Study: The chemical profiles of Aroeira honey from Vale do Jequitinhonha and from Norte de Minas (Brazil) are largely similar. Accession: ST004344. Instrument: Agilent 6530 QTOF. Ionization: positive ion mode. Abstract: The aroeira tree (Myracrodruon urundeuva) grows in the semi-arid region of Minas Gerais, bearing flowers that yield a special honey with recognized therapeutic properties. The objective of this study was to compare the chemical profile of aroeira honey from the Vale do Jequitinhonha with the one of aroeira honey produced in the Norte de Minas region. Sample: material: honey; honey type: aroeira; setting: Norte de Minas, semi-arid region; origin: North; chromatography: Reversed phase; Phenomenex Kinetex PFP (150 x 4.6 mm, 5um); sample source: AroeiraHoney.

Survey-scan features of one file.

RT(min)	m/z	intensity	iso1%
2.86	217.069	8.3e3	10
2.87	541.174	2.1e4	21
2.88	363.090	1.4e4	15
2.89	435.058	7.2e3	15
2.89	380.125	6.0e3	-
2.91	108.045	1.7e4	-
2.92	236.150	1.2e4	11
2.92	291.106	5.3e3	-
2.93	347.095	2.8e4	-
2.93	275.074	8.2e3	-
2.94	144.102	7.4e3	-
2.96	345.079	1.6e4	16
2.97	126.091	5.1e3	13
2.98	301.141	3.4e4	-
2.98	106.065	9.4e3	11
2.98	126.055	7.3e3	-
2.98	122.097	6.2e3	-
2.99	149.023	8.7e4	10
2.99	922.010	2.1e4	23
2.99	335.095	1.2e4	17
2.99	289.090	6.9e3	-
3.00	118.086	9.8e3	9
3.02	317.085	8.2e3	19
3.04	317.121	1.5e4	-
3.05	172.097	5.3e3	-
3.09	407.116	6.3e3	19
3.10	130.087	7.2e3	-
3.11	136.062	8.3e4	8
3.11	119.035	1.2e4	11
3.11	217.129	5.6e3	-
3.12	302.124	5.6e3	29
3.13	245.064	8.1e3	11
3.13	106.065	6.4e3	15
3.14	216.123	1.9e4	-
3.15	262.129	1.5e5	12
3.15	244.118	1.1e4	-
3.15	123.055	1.3e4	-
3.15	234.135	6.4e3	-
3.16	280.140	2.6e4	15
3.18	218.139	8.1e3	12
3.20	124.040	8.2e3	9
3.27	144.102	1.7e4	8
3.30	106.066	7.1e3	-
3.31	261.096	5.2e3	-
3.35	245.063	1.7e4	11
3.37	218.139	1.2e5	11
3.37	128.071	4.4e4	9
3.37	236.150	3.3e4	12
3.37	124.039	1.3e4	8
3.37	274.139	6.4e3	-
3.37	442.192	5.3e3	27
3.37	292.149	5.2e3	-
3.37	303.069	1.3e4	13
3.37	407.116	1.3e4	19
3.37	130.050	1.2e4	-
3.37	256.082	1.2e4	-
3.37	110.061	1.1e4	-
3.37	294.101	1.0e4	18
3.37	347.096	8.5e3	-
3.37	383.146	8.3e3	-
3.37	363.090	6.7e3	-
3.37	436.193	6.4e3	24
3.38	314.085	4.7e4	12
3.38	238.071	1.7e4	-
3.38	274.093	9.5e3	-
3.38	226.072	5.7e3	-
3.39	338.124	4.2e4	19
3.39	329.085	1.7e4	17
3.39	312.128	5.7e3	-
3.44	116.071	5.8e3	-
3.53	106.066	6.3e3	-
3.64	106.065	5.5e3	-
3.78	116.976	5.1e3	-
3.79	106.065	7.1e3	12
3.80	301.142	3.6e4	-
3.89	338.124	1.8e4	22
3.94	106.066	7.8e3	-
3.95	302.145	7.0e3	-
4.15	301.141	3.7e4	19
4.15	106.065	7.3e3	12
4.23	413.266	8.8e3	-
4.28	106.065	5.3e3	10
4.29	268.105	1.4e4	-
4.31	136.062	2.6e4	-
4.43	106.065	7.7e3	16
4.44	149.023	7.0e4	-
4.44	118.920	5.8e3	-
4.58	106.065	5.1e3	-
4.66	136.062	3.3e4	8
4.66	268.104	1.8e4	13
4.68	106.066	5.2e3	-
4.78	326.124	4.6e4	-
4.78	344.134	1.9e4	-
4.82	106.066	6.6e3	-
4.82	150.027	6.5e3	14
4.86	146.060	2.9e4	13
4.91	327.127	8.3e3	-
4.96	106.066	5.2e3	-
5.00	136.076	9.4e4	10
5.00	123.044	5.9e4	9
5.00	119.049	2.5e4	11
5.00	165.055	2.4e4	13
5.00	182.081	6.0e3	-
5.01	147.044	1.4e4	15
5.09	276.144	3.6e4	-
5.11	277.148	5.5e3	-
5.13	294.155	9.7e3	-
5.15	106.065	7.0e3	13
5.20	121.051	1.3e4	-
5.43	146.060	5.0e4	12
5.47	106.065	6.1e3	12
5.47	301.141	3.9e4	18
5.47	338.123	1.4e4	19
5.54	152.057	7.8e3	9
5.55	137.046	1.1e4	-
5.55	383.145	9.2e3	23
5.62	162.103	5.5e3	12
5.63	121.060	1.4e4	-
5.69	146.060	6.2e3	-
5.73	174.055	3.9e4	14
5.77	106.066	6.4e3	-
5.77	383.145	6.0e3	20
5.81	232.154	3.7e4	14
5.85	140.071	5.7e3	-
5.86	250.165	1.5e4	-
5.96	224.129	8.2e3	14
6.07	121.051	1.1e4	-
6.08	106.065	6.2e3	-
6.09	301.141	4.3e4	20
6.10	150.027	6.9e3	-
6.11	922.010	3.3e4	22
6.18	136.931	7.2e3	-
6.24	292.118	2.4e4	18
6.25	310.129	6.8e4	18
6.28	149.023	7.7e4	9
6.28	301.141	5.3e4	20
6.28	106.066	8.5e3	12
6.28	160.076	9.3e4	11
6.28	130.065	7.7e3	15
6.37	174.149	4.1e5	10
6.38	106.066	6.2e3	-
6.47	106.065	6.0e3	16
6.52	372.103	6.1e3	-
6.53	132.081	1.4e4	13
6.53	208.098	5.8e3	-
6.55	264.123	5.6e4	-
6.55	310.131	1.1e6	21
6.55	328.140	3.5e5	16
6.55	282.134	2.5e4	18
6.55	178.086	1.6e4	-
6.56	292.118	7.7e4	18
6.57	161.068	1.0e4	-
6.57	265.127	9.1e3	16
6.60	366.094	1.5e4	21
6.61	472.182	2.0e4	30
6.61	350.122	2.5e5	16
6.61	490.192	6.3e4	26
6.61	529.152	7.1e3	26
6.62	120.089	1.2e6	-
6.62	103.055	5.4e5	10
6.62	121.084	4.6e5	4
6.62	107.050	2.2e5	8
6.62	166.087	1.2e5	10
6.62	131.049	1.1e5	12
6.62	149.060	2.8e4	11
6.62	119.073	2.4e4	-
6.62	105.045	1.9e4	8
6.62	369.113	1.4e4	23
6.62	118.065	1.3e4	-
6.62	204.033	9.5e3	12
6.62	531.165	9.5e3	27
6.63	512.174	2.8e4	23
6.63	105.070	2.7e4	-
6.63	534.191	8.6e3	37
6.63	210.050	7.1e3	20
6.63	102.047	6.7e3	-
6.69	302.115	6.3e3	-
6.69	320.124	5.4e3	-
6.73	220.118	6.2e3	14
6.73	242.100	5.8e3	17
6.75	189.066	6.2e3	-
6.77	389.179	9.5e3	22
6.80	106.066	7.9e3	-
6.81	302.144	8.3e3	-
6.82	150.026	5.8e3	-
6.84	302.114	3.2e4	18
6.84	320.124	1.8e4	19
6.88	280.118	1.6e4	17
6.88	203.053	6.0e3	-
6.89	175.087	9.5e3	14
6.89	367.150	6.0e3	27
6.89	132.045	5.5e3	-
6.90	266.139	2.6e4	15
6.90	284.150	9.1e3	20
6.92	136.076	8.6e3	-
6.92	136.931	6.2e3	-
6.95	149.023	6.3e4	-
6.95	301.141	4.1e4	-
6.95	121.051	1.0e4	-
6.95	106.065	7.6e3	-
6.96	389.178	1.6e4	22
7.07	335.124	1.6e4	20
7.10	178.086	7.5e3	-
7.15	105.070	2.0e5	9
7.15	103.054	1.3e4	-
7.15	122.097	2.2e4	10
7.16	331.129	7.3e3	27
7.17	349.139	5.5e3	26
7.20	284.150	4.2e4	17
7.23	266.139	9.4e4	17
7.25	227.126	2.2e4	10
7.28	148.076	1.5e4	-
7.33	184.078	6.8e3	-
7.34	138.072	1.9e5	8
7.34	125.040	2.2e4	10
7.34	121.048	2.0e4	9
7.34	170.082	1.7e4	10
7.34	118.065	1.4e4	11
7.34	124.076	5.1e3	-
7.40	130.065	7.7e3	-
7.42	106.066	5.2e3	-
7.42	428.182	1.2e4	27
7.47	158.060	1.1e4	-
7.47	216.102	1.7e4	24
7.48	176.107	5.8e3	-
7.56	373.185	5.6e3	25
7.56	313.129	5.6e3	24
7.57	322.202	7.1e3	23
7.57	106.066	5.2e3	-
7.58	529.153	3.5e4	26
7.58	121.061	1.2e4	-
7.58	309.098	8.0e3	-
7.58	367.101	7.2e3	-
7.60	520.203	9.1e3	28
7.69	300.181	1.5e4	22
7.69	380.132	9.1e3	-
7.71	340.140	1.7e5	18
7.71	358.150	8.2e4	19
7.71	121.064	6.1e3	10
7.71	165.102	6.0e3	17
7.72	367.100	9.0e3	18
7.72	105.070	7.1e3	-
7.73	220.133	1.1e4	17
7.73	322.129	7.7e3	21
7.76	294.134	5.2e3	28
7.77	529.153	9.1e3	21
7.79	106.066	6.0e3	-
7.79	360.106	1.0e4	20
7.81	261.131	1.7e4	16
7.85	227.126	1.0e4	15
7.86	130.065	8.0e3	14
7.86	157.076	6.7e3	-
7.87	118.065	1.0e4	12
7.87	121.052	8.7e3	-
7.90	337.140	7.2e3	-
7.95	106.066	6.6e3	-
7.95	327.135	6.4e3	31
7.96	371.170	7.1e3	-
7.97	150.092	4.1e5	11
7.97	137.060	4.0e5	9
7.97	179.071	2.5e5	11
7.97	133.065	1.3e5	12
7.97	109.065	7.6e4	10
7.97	135.080	6.4e4	10
7.97	161.060	5.1e4	12
7.97	196.097	3.0e4	15
7.97	121.064	2.5e4	10
7.97	118.065	2.3e4	-
7.97	105.070	1.8e4	-
7.97	119.073	9.5e3	-
7.97	123.081	8.9e3	13
7.97	118.041	8.4e3	-
7.97	103.055	7.4e3	-
7.97	107.050	5.6e3	-
7.97	108.057	5.3e3	-
7.98	360.107	7.4e3	21
8.01	254.093	8.8e3	21
8.04	529.153	2.3e4	27
8.04	272.093	7.4e3	-
8.12	367.101	1.3e4	19
8.12	132.045	5.7e3	-
8.17	149.023	6.6e4	8
8.17	301.141	4.6e4	17
8.17	106.065	9.3e3	-
8.21	245.100	5.2e3	-
8.22	371.168	6.6e3	17
8.24	389.178	1.2e4	22
8.24	225.110	5.2e3	21
8.26	349.140	7.0e4	19
8.26	367.150	6.7e4	21
8.27	229.097	7.5e3	24
8.27	144.081	6.8e3	15
8.27	389.132	6.4e3	27
8.27	188.071	5.6e3	-
8.28	146.060	5.1e3	-
8.29	299.103	3.1e4	19
8.30	323.161	2.1e4	-
8.31	106.066	7.9e3	-
8.36	265.109	8.2e3	14
8.38	345.145	6.1e3	21
8.43	305.156	3.0e4	15
8.44	227.126	1.2e4	13
8.46	190.123	6.7e3	17
8.48	371.168	1.4e4	17
8.50	106.065	8.4e3	-
8.50	317.114	7.4e3	26
8.51	319.131	1.6e4	21
8.51	389.178	8.6e3	19
8.53	299.103	1.8e4	21
8.55	331.129	6.7e3	-
8.59	144.081	1.9e5	11
8.60	188.071	6.6e5	12
8.60	146.060	1.8e5	9
8.60	159.092	6.5e4	11
8.60	132.081	6.1e4	10
8.60	118.065	5.2e4	10
8.60	170.060	3.8e4	12
8.60	143.073	3.3e4	-
8.60	130.066	2.2e4	17
8.60	142.065	1.8e4	-
8.60	345.146	1.1e4	17
8.60	115.054	7.8e3	-
8.60	160.076	7.8e3	-
8.60	190.123	6.6e3	19
8.61	205.098	1.5e4	17
8.61	117.060	1.1e4	-
8.61	373.184	8.4e3	25
8.61	243.045	7.6e3	17
8.61	249.062	5.1e3	-
8.62	120.081	7.5e3	-
8.64	227.126	8.0e3	15
8.65	149.023	7.6e4	9
8.65	301.141	5.5e4	18
8.65	106.065	1.0e4	-
8.66	922.011	3.3e4	20
8.66	317.113	1.0e4	24
8.67	384.156	1.0e4	25
8.67	331.129	9.7e3	28
8.67	324.135	6.8e3	22
8.71	121.051	9.3e3	-
8.74	259.109	9.7e3	19
8.74	373.182	5.7e3	20
8.75	289.119	1.4e5	16
8.78	293.101	1.0e4	17
8.80	106.066	1.2e4	-
8.81	301.142	6.0e4	19
8.81	150.027	6.1e3	-
8.83	227.126	6.9e4	11
8.83	371.168	3.4e4	17
8.84	425.149	1.2e4	21
8.86	144.996	7.9e3	-
8.86	203.053	5.7e3	-
8.87	385.060	2.9e4	20
8.87	227.029	1.9e4	11
8.87	170.031	1.4e4	19
8.87	188.986	8.8e3	-
8.87	401.033	8.7e3	21
8.87	403.071	6.2e3	-
8.87	135.044	5.9e3	-
8.87	369.083	5.6e3	36
8.88	137.060	1.8e5	8
8.88	109.065	1.1e5	9
8.88	165.055	9.7e4	9
8.88	585.129	5.3e4	31
8.88	187.037	2.8e4	12
8.88	102.005	1.6e4	-
8.88	567.119	1.4e4	37
8.88	413.267	1.4e4	27
8.88	233.030	1.2e4	-
8.88	607.111	7.5e3	31
8.88	121.063	6.6e3	-
8.88	205.029	5.1e3	-
8.88	249.008	2.6e4	15
8.88	184.028	1.7e4	25
8.88	221.013	1.3e4	-
8.88	159.042	7.6e3	-
8.88	236.985	6.2e3	15
8.88	373.184	6.0e3	23
8.90	499.144	5.4e3	28
8.91	289.126	1.6e4	12
8.92	144.081	7.8e4	12
8.92	303.135	5.8e4	22
8.92	132.081	2.5e4	13
8.92	285.124	8.3e3	21
8.93	293.100	7.7e3	21
8.93	130.065	6.4e3	13
8.97	349.184	2.3e4	19
8.98	146.060	5.4e5	9
9.01	211.131	4.7e4	10
9.01	273.102	8.6e3	-
9.01	135.117	6.0e3	-
9.01	451.213	5.8e3	-
9.02	227.126	1.6e4	12
9.04	209.115	9.3e3	-
9.04	130.159	5.0e4	10
9.09	285.124	7.4e3	-
9.10	303.135	5.7e4	18
9.11	121.051	8.9e3	-
9.15	455.153	7.6e3	16
9.16	209.115	7.6e3	14
